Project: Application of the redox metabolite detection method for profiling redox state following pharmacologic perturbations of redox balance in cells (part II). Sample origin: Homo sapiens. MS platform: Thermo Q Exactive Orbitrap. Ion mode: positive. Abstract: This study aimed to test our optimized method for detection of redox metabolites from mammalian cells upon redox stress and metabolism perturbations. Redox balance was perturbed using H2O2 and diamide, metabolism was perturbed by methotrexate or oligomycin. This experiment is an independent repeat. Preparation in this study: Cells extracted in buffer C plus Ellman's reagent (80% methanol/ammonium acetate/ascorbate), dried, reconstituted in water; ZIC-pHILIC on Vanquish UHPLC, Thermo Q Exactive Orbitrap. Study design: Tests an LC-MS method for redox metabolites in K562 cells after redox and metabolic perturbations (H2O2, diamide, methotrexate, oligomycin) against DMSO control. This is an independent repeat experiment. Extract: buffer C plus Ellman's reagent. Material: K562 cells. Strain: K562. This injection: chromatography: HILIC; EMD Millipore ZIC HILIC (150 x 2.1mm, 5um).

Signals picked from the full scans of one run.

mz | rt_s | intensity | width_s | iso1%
521.066 | 681 | 3.8e5 | 11 | -
287.087 | 681 | 3.2e5 | 13 | -
543.049 | 681 | 2.9e5 | 11 | -
343.053 | 681 | 2.9e5 | 15 | -
587.109 | 681 | 2.6e5 | 9 | -
402.977 | 681 | 1.8e5 | 15 | -
149.064 | 681 | 1.8e5 | 13 | -
158.045 | 681 | 1.4e5 | 13 | -
488.163 | 681 | 1.0e5 | 11 | -
431.102 | 681 | 9.9e4 | 17 | -
565.030 | 681 | 9.6e4 | 11 | -
538.165 | 681 | 8.1e4 | 28 | -
177.050 | 681 | 8.0e4 | 11 | -
163.075 | 681 | 7.5e4 | 146 | -
483.014 | 681 | 6.7e4 | 13 | -
109.028 | 681 | 6.1e4 | 13 | -
241.082 | 681 | 5.7e4 | 9 | -
811.993 | 681 | 5.3e4 | 9 | -
88.039 | 681 | 5.1e4 | 9 | -
150.027 | 681 | 4.7e4 | 24 | -
260.052 | 683 | 9.4e4 | 13 | -
100.076 | 683 | 5.6e4 | 13 | -
365.207 | 683 | 5.4e4 | 9 | -
90.055 | 683 | 5.0e4 | 11 | -
484.276 | 686 | 7.5e5 | 17 | 29
187.000 | 686 | 7.2e5 | 20 | -
370.073 | 686 | 4.5e5 | 15 | -
140.995 | 686 | 3.3e5 | 17 | -
244.190 | 686 | 1.0e5 | 224 | -
471.059 | 686 | 8.5e4 | 15 | -
372.065 | 686 | 8.0e4 | 92 | -
86.096 | 686 | 7.3e4 | 13 | -
351.068 | 686 | 7.1e4 | 20 | -
221.149 | 686 | 7.0e4 | 11 | -
391.043 | 686 | 5.7e4 | 13 | -
329.084 | 686 | 5.5e4 | 9 | -
586.976 | 686 | 5.4e4 | 9 | -
265.008 | 686 | 5.4e4 | 9 | -
204.027 | 686 | 5.2e4 | 20 | -
746.098 | 688 | 7.1e5 | 17 | 25
